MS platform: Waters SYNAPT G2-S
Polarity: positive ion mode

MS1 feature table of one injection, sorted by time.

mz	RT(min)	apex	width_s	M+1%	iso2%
105.027	6.26	1.6e2	8	-	-
163.034	6.29	3.7e2	5	-	-
209.924	6.29	3.5e2	10	-	-
181.105	6.29	2.3e2	7	-	-
223.903	6.29	2.2e2	7	-	-
138.958	6.29	2.2e2	11	-	-
143.953	6.29	1.9e2	6	-	-
190.928	6.31	4.0e2	15	-	-
131.924	6.31	2.5e2	10	-	-
142.958	6.31	2.3e2	7	-	-
123.073	6.31	1.4e2	7	-	-
112.949	6.32	3.8e2	7	-	-
275.146	6.32	3.4e2	5	-	-
429.245	6.32	2.7e2	7	-	-
229.103	6.32	2.0e2	14	-	-
97.954	6.32	1.9e2	37	-	-
199.145	6.32	1.6e2	9	-	-
117.064	6.32	1.2e2	4	-	-
124.080	6.32	1.2e2	7	-	-
309.941	6.32	1.1e2	8	-	-
177.124	6.33	3.6e2	4	-	-
140.995	6.33	2.0e2	24	-	-
161.090	6.33	1.9e2	8	-	-
182.130	6.34	2.4e2	14	-	-
130.059	6.34	2.0e2	7	-	-
413.269	6.34	1.5e2	9	-	-
135.987	6.34	1.0e2	8	-	-
114.963	6.35	2.7e2	6	-	-
144.075	6.35	2.6e2	16	-	-
174.144	6.35	1.9e2	21	-	-
284.291	6.36	3.4e2	5	-	-
259.113	6.36	2.7e2	7	-	-
97.985	6.36	2.4e2	11	-	-
204.113	6.36	1.9e2	7	-	-
181.982	6.36	1.6e2	3	-	-
279.865	6.37	2.8e2	4	-	-
150.122	6.37	2.0e2	16	-	-
216.129	6.38	3.3e2	4	-	-
110.002	6.38	1.4e2	10	-	-
92.959	6.38	1.4e2	4	-	-
94.958	6.40	3.6e2	3	-	-
181.929	6.40	3.2e2	8	-	-
214.108	6.40	3.1e2	10	-	-
145.029	6.40	2.2e2	16	-	-
193.924	6.40	1.6e2	14	-	-
183.107	6.41	3.9e2	12	-	-
312.327	6.41	2.5e2	57	-	-
214.136	6.41	1.4e2	19	-	-
245.134	6.42	3.6e2	13	-	-
429.248	6.42	2.1e2	5	-	-
115.958	6.42	2.1e2	23	-	-
182.956	6.44	3.3e2	8	-	-
161.006	6.44	3.3e2	5	-	-
109.962	6.44	2.2e2	8	-	-
295.090	6.44	1.3e2	8	-	-
166.954	6.44	1.3e2	14	-	-
137.957	6.44	3.6e2	15	-	-
184.880	6.44	2.2e2	11	-	-
140.087	6.44	2.1e2	13	-	-
118.059	6.46	1.7e2	16	-	-
233.068	6.50	1.6e2	8	-	-
199.089	6.50	1.2e2	7	-	-
236.932	6.50	1.1e2	13	-	-
218.107	6.50	8.9e1	7	-	-
409.189	6.52	4.9e2	7	-	-
257.098	6.52	4.5e2	10	-	-
149.017	6.52	4.0e2	39	-	-
208.940	6.52	2.4e2	11	-	-
155.064	6.52	2.2e2	9	-	-
219.051	6.53	4.7e2	10	-	-
181.103	6.53	1.8e2	5	-	-
177.952	6.53	1.3e2	7	-	-
89.064	6.53	1.3e2	8	-	-
301.075	6.55	4.4e2	15	-	-
217.128	6.55	2.0e2	23	-	-
157.998	6.55	1.5e2	12	-	-
191.935	6.57	4.2e2	9	-	-
94.959	6.57	3.5e2	12	-	-
172.970	6.57	3.3e2	16	-	-
114.964	6.57	3.1e2	15	-	-
143.954	6.57	2.8e2	10	-	-
151.915	6.57	1.6e2	9	-	-
239.086	6.57	8.6e1	7	-	-
192.141	6.59	2.6e2	16	-	-
125.050	6.59	2.1e2	5	-	-
122.053	6.59	1.6e2	8	-	-
367.266	6.59	1.5e2	8	-	-
157.078	6.61	4.9e2	10	-	-
118.079	6.61	2.2e2	21	-	-
158.955	6.61	2.1e2	15	-	-
92.959	6.61	1.6e2	15	-	-
229.101	6.62	3.4e2	15	-	-
167.913	6.62	1.8e2	8	-	-
231.085	6.62	1.8e2	10	-	-
138.959	6.62	1.6e2	7	-	-
199.146	6.64	3.5e2	33	-	-
231.097	6.66	4.4e2	20	-	-
179.059	6.66	3.4e2	21	-	-
195.117	6.66	1.4e2	20	-	-
231.094	6.71	4.6e2	10	-	-
172.128	6.71	2.1e2	26	-	-
275.147	6.71	2.0e2	10	-	-
302.081	6.71	1.9e2	10	-	-
119.080	6.71	1.3e2	10	-	-
152.974	6.72	2.1e2	21	-	-
460.324	6.74	4.1e2	4	-	-
231.089	6.74	2.1e2	13	-	-
281.099	6.74	1.9e2	17	-	-
371.232	6.74	1.4e2	12	-	-
307.862	6.74	1.4e2	27	-	-
429.248	6.76	2.2e2	10	-	-
251.122	6.76	2.0e2	13	-	-
111.085	6.76	1.4e2	13	-	-
289.160	6.76	1.3e2	10	-	-
187.090	6.76	1.2e2	7	-	-
195.908	6.78	5.0e2	41	-	-
161.006	6.78	3.3e2	14	-	-
187.124	6.78	2.3e2	19	-	-
190.931	6.78	2.2e2	16	-	-
114.960	6.78	2.2e2	5	-	-
413.266	6.78	2.1e2	8	-	-
174.122	6.78	2.0e2	9	-	-
105.027	6.78	1.6e2	23	-	-
285.242	6.78	1.5e2	16	-	-
216.096	6.78	1.1e2	8	-	-
156.075	6.80	1.7e2	5	-	-
97.984	6.81	2.9e2	33	-	-
277.094	6.81	2.4e2	11	-	-
122.054	6.81	1.7e2	11	-	-
123.073	6.83	1.6e2	7	-	-
173.044	6.83	1.5e2	11	-	-
117.928	6.83	1.4e2	18	-	-
156.037	6.85	4.8e2	20	-	-
115.957	6.85	1.4e2	7	-	-
158.955	6.85	1.0e2	14	-	-
170.091	6.88	3.2e2	29	-	-
135.074	6.88	2.8e2	21	-	-
239.086	6.88	1.6e2	14	-	-
144.986	6.88	9.3e1	7	-	-
144.975	6.92	2.7e2	22	-	-
245.136	6.92	2.6e2	9	-	-
124.950	6.92	2.4e2	9	-	-
110.003	6.92	1.7e2	9	-	-
82.006	6.92	1.6e2	11	-	-
144.075	6.92	1.5e2	18	-	-
293.108	6.93	2.7e2	11	-	-
273.131	6.93	2.4e2	9	-	-
172.106	6.93	1.2e2	10	-	-
140.956	6.95	1.7e2	13	-	-
271.115	6.95	1.3e2	6	-	-
143.955	6.95	1.3e2	9	-	-
245.133	6.97	4.6e2	5	-	-
158.091	6.97	3.6e2	10	-	-
135.985	6.97	2.3e2	14	-	-
197.076	6.97	1.9e2	11	-	-
246.137	6.97	1.5e2	6	-	-
100.924	6.97	1.3e2	7	-	-
150.122	6.98	3.6e2	7	-	-
114.085	6.98	2.6e2	18	-	-
225.108	6.98	2.1e2	7	-	-
279.862	6.98	1.8e2	16	-	-
163.034	6.98	1.7e2	11	-	-
107.078	6.98	1.4e2	10	-	-
130.002	6.98	9.0e1	6	-	-
192.155	7.00	4.8e2	19	-	-
201.884	7.00	2.6e2	18	-	-
334.225	7.02	5.2e2	6	-	-
166.952	7.02	2.7e2	6	-	-
131.945	7.02	2.7e2	16	-	-
177.122	7.02	2.5e2	46	-	-
90.969	7.02	1.5e2	8	-	-
173.075	7.03	4.0e2	19	-	-
210.108	7.03	1.5e2	19	-	-
183.108	7.05	3.7e2	9	-	-
236.164	7.05	2.5e2	13	-	-
261.129	7.05	1.7e2	6	-	-
252.023	7.05	1.5e2	7	-	-
199.089	7.06	5.1e2	9	-	-
151.917	7.06	2.5e2	16	-	-
170.971	7.06	1.4e2	10	-	-
222.956	7.06	1.2e2	10	-	-
170.113	7.06	1.2e2	8	-	-
245.135	7.06	1.2e2	8	-	-
125.980	7.08	4.0e2	33	-	-
137.959	7.08	2.6e2	8	-	-
148.033	7.08	2.0e2	21	-	-
247.889	7.08	1.8e2	15	-	-
222.122	7.08	1.7e2	7	-	-
304.211	7.08	1.6e2	8	-	-
217.128	7.08	1.1e2	7	-	-
112.045	7.08	1.1e2	8	-	-
213.109	7.12	3.6e2	11	-	-
142.960	7.12	2.3e2	32	-	-
169.081	7.12	1.4e2	13	-	-
161.091	7.14	4.4e2	7	-	-
105.027	7.14	2.3e2	14	-	-
155.113	7.14	1.5e2	12	-	-
130.059	7.14	1.2e2	12	-	-
503.316	7.15	4.6e2	4	-	-
214.137	7.15	2.0e2	8	-	-
307.863	7.15	1.4e2	7	-	-
429.245	7.16	2.6e2	7	-	-
181.103	7.17	2.2e2	46	-	-
277.095	7.17	1.8e2	12	-	-
165.084	7.17	1.5e2	5	-	-
259.149	7.18	4.6e2	11	-	-
172.108	7.18	3.2e2	8	-	-
179.057	7.18	2.3e2	7	-	-
138.966	7.18	1.9e2	19	-	-
285.297	7.18	1.8e2	11	-	-
366.142	7.20	2.6e2	7	-	-
166.954	7.20	2.0e2	11	-	-
164.138	7.20	1.2e2	9	-	-
114.959	7.22	2.7e2	13	-	-
161.007	7.22	2.1e2	13	-	-
98.979	7.22	1.7e2	8	-	-
192.155	7.23	5.1e2	21	-	-
140.988	7.23	2.5e2	12	-	-
124.081	7.23	1.7e2	22	-	-
311.090	7.23	1.5e2	12	-	-
114.964	7.25	3.7e2	9	-	-
547.349	7.25	3.6e2	8	-	-
413.274	7.25	3.1e2	9	-	-
199.144	7.25	3.0e2	7	-	-
172.971	7.25	2.4e2	13	-	-
156.073	7.25	1.5e2	9	-	-
157.997	7.25	1.5e2	9	-	-
82.006	7.25	1.4e2	12	-	-
245.893	7.25	1.2e2	7	-	-
192.943	7.26	3.9e2	7	-	-
192.938	7.26	3.0e2	8	-	-
135.986	7.26	2.7e2	27	-	-
585.308	7.28	3.7e2	7	-	-
209.924	7.28	2.8e2	49	-	-
179.102	7.28	2.4e2	9	-	-
197.124	7.28	2.2e2	12	-	-
138.984	7.28	2.0e2	11	-	-
104.064	7.28	1.4e2	7	-	-
112.960	7.28	1.3e2	9	-	-
109.963	7.29	1.7e2	11	-	-
172.974	7.29	1.6e2	9	-	-
318.229	7.33	2.3e2	9	-	-
235.043	7.33	2.1e2	8	-	-
118.079	7.33	1.7e2	9	-	-
200.143	7.35	4.0e2	8	-	-
268.910	7.35	3.3e2	15	-	-
163.033	7.35	2.9e2	9	-	-
184.880	7.35	1.7e2	38	-	-
217.097	7.36	3.7e2	11	-	-
591.381	7.36	2.7e2	4	-	-
172.106	7.36	2.0e2	16	-	-
77.031	7.38	1.6e2	8	-	-
229.013	7.38	1.3e2	5	-	-
184.109	7.39	4.5e2	4	-	-
114.960	7.39	2.4e2	7	-	-
166.953	7.39	1.1e2	8	-	-
239.083	7.41	4.5e2	4	-	-
366.142	7.41	3.9e2	22	-	-
145.029	7.41	2.2e2	5	-	-
144.075	7.41	2.0e2	17	-	-
182.184	7.42	2.6e2	9	-	-
115.956	7.42	2.3e2	13	-	-
149.090	7.42	1.7e2	6	-	-
151.917	7.44	3.2e2	9	-	-
413.271	7.44	2.5e2	16	-	-
285.240	7.44	1.8e2	10	-	-
173.078	7.45	4.0e2	10	-	-
157.080	7.45	3.4e2	10	-	-
986.391	7.45	2.4e2	7	-	-
201.883	7.45	2.3e2	33	-	-
174.143	7.45	1.8e2	8	-	-
90.969	7.45	1.6e2	16	-	-
944.375	7.47	4.0e2	13	49	-
429.247	7.47	2.8e2	38	-	-
130.002	7.47	2.1e2	21	-	-
135.074	7.48	2.6e2	18	-	-
222.957	7.48	1.8e2	23	-	-
358.119	7.48	1.6e2	5	-	-
126.966	7.49	4.4e2	10	-	-
230.889	7.49	3.2e2	12	-	-
157.997	7.49	2.5e2	33	-	-
105.946	7.49	1.9e2	10	-	-
158.185	7.51	4.7e2	6	-	-
289.161	7.51	4.1e2	18	-	-
170.972	7.51	2.4e2	17	-	-
731.294	7.51	1.9e2	11	-	-
133.058	7.51	1.5e2	14	-	-
175.106	7.54	1.7e2	19	-	-
138.965	7.54	1.7e2	27	-	-
91.047	7.56	1.9e2	23	-	-
219.896	7.56	1.9e2	12	-	-
116.968	7.59	3.9e2	24	-	-
333.125	7.59	2.7e2	11	-	-
140.062	7.59	2.6e2	34	-	-
138.955	7.59	2.5e2	15	-	-
268.909	7.59	2.3e2	16	-	-
163.106	7.59	2.2e2	11	-	-
199.088	7.62	3.6e2	8	-	-
179.059	7.62	3.3e2	15	-	-
148.069	7.62	3.0e2	9	-	-
209.923	7.64	3.3e2	59	-	-
252.020	7.64	3.0e2	25	-	-
191.936	7.66	4.4e2	34	-	-
289.131	7.66	3.0e2	15	-	-
127.026	7.66	2.2e2	20	-	-
245.136	7.70	4.1e2	16	-	-
285.129	7.70	3.9e2	7	-	-
192.936	7.70	2.9e2	19	-	-
138.049	7.70	2.0e2	20	-	-
107.079	7.70	1.7e2	26	-	-
199.092	7.75	4.3e2	10	-	-
227.123	7.75	3.6e2	21	-	-
245.112	7.75	3.4e2	23	-	-
171.095	7.75	3.3e2	17	-	-
156.036	7.82	4.2e2	18	-	-
413.273	7.82	3.9e2	14	-	-
213.165	7.82	3.6e2	11	-	-
131.944	7.82	2.3e2	79	-	-
114.085	7.82	2.2e2	19	-	-
105.062	7.82	1.4e2	14	-	-
97.955	7.85	2.2e2	17	-	-
199.145	7.88	3.9e2	20	-	-
97.984	7.88	2.5e2	16	-	-
267.155	7.88	1.9e2	19	-	-
140.955	7.88	1.7e2	19	-	-
118.020	7.91	2.4e2	36	-	-
144.985	7.91	2.3e2	25	-	-
252.023	7.96	3.9e2	22	-	-
124.950	7.96	1.3e2	22	-	-
283.049	7.98	4.0e2	9	-	-
277.140	7.98	3.8e2	5	-	-
216.125	7.98	2.2e2	10	-	-
125.090	7.98	2.2e2	4	-	-
207.098	7.98	1.9e2	10	-	-
135.986	7.98	1.6e2	19	-	-
139.000	7.99	4.5e2	4	-	-
91.047	7.99	3.0e2	13	-	-
181.102	7.99	2.9e2	35	-	-
258.148	7.99	2.4e2	12	-	-
281.053	7.99	2.1e2	10	-	-
138.982	8.01	2.4e2	20	-	-
268.907	8.01	2.2e2	19	-	-
167.912	8.01	1.9e2	29	-	-
127.025	8.02	3.3e2	25	-	-
178.063	8.02	2.4e2	12	-	-
239.121	8.02	1.4e2	11	-	-
103.948	8.04	3.5e2	35	-	-
181.927	8.04	2.8e2	20	-	-
82.007	8.04	2.3e2	5	-	-
156.037	8.07	5.1e2	20	-	-
171.146	8.07	4.4e2	13	-	-
142.960	8.07	3.5e2	8	-	-
161.007	8.07	3.3e2	47	-	-
171.115	8.07	1.3e2	22	-	-
174.007	8.10	3.0e2	22	-	-
222.126	8.10	2.4e2	11	-	-
273.109	8.12	4.9e2	8	-	-
144.975	8.12	4.0e2	25	-	-
174.080	8.12	2.8e2	12	-	-
251.016	8.12	2.2e2	11	-	-
317.050	8.14	4.1e2	16	-	-
172.973	8.14	2.2e2	13	-	-
192.142	8.14	2.0e2	31	-	-
105.064	8.14	1.7e2	11	-	-
89.933	8.21	3.6e2	42	-	-
170.090	8.21	3.0e2	67	-	-
158.091	8.21	1.6e2	18	-	-
141.978	8.23	4.3e2	14	-	-
347.189	8.23	3.9e2	12	-	-
393.184	8.23	2.6e2	8	-	-
159.111	8.23	2.2e2	15	-	-
429.249	8.23	1.8e2	17	-	-
149.090	8.23	1.6e2	17	-	-
230.140	8.25	3.2e2	18	-	-
284.292	8.28	4.5e2	15	-	-
94.958	8.28	4.3e2	16	-	-
480.287	8.28	3.8e2	10	-	-
151.916	8.28	2.0e2	8	-	-
194.112	8.30	4.8e2	35	-	-
219.051	8.30	4.0e2	9	-	-
162.086	8.30	3.0e2	12	-	-
228.229	8.30	1.3e2	13	-	-
252.025	8.32	4.2e2	17	-	-
169.043	8.32	1.9e2	13	-	-
161.054	8.34	2.2e2	11	-	-
175.068	8.34	1.1e2	11	-	-
261.130	8.38	2.0e2	27	-	-
133.058	8.40	4.4e2	13	-	-
91.047	8.40	2.1e2	20	-	-
118.058	8.43	5.2e2	15	-	-
117.063	8.43	2.0e2	18	-	-
119.078	8.46	2.5e2	20	-	-
201.883	8.46	2.4e2	26	-	-
171.114	8.50	2.1e2	18	-	-
235.044	8.52	4.1e2	25	-	-
195.096	8.52	3.1e2	18	-	-
151.917	8.52	2.2e2	27	-	-
107.079	8.52	2.0e2	21	-	-
232.888	8.52	1.7e2	16	-	-
269.098	8.54	3.3e2	23	-	-
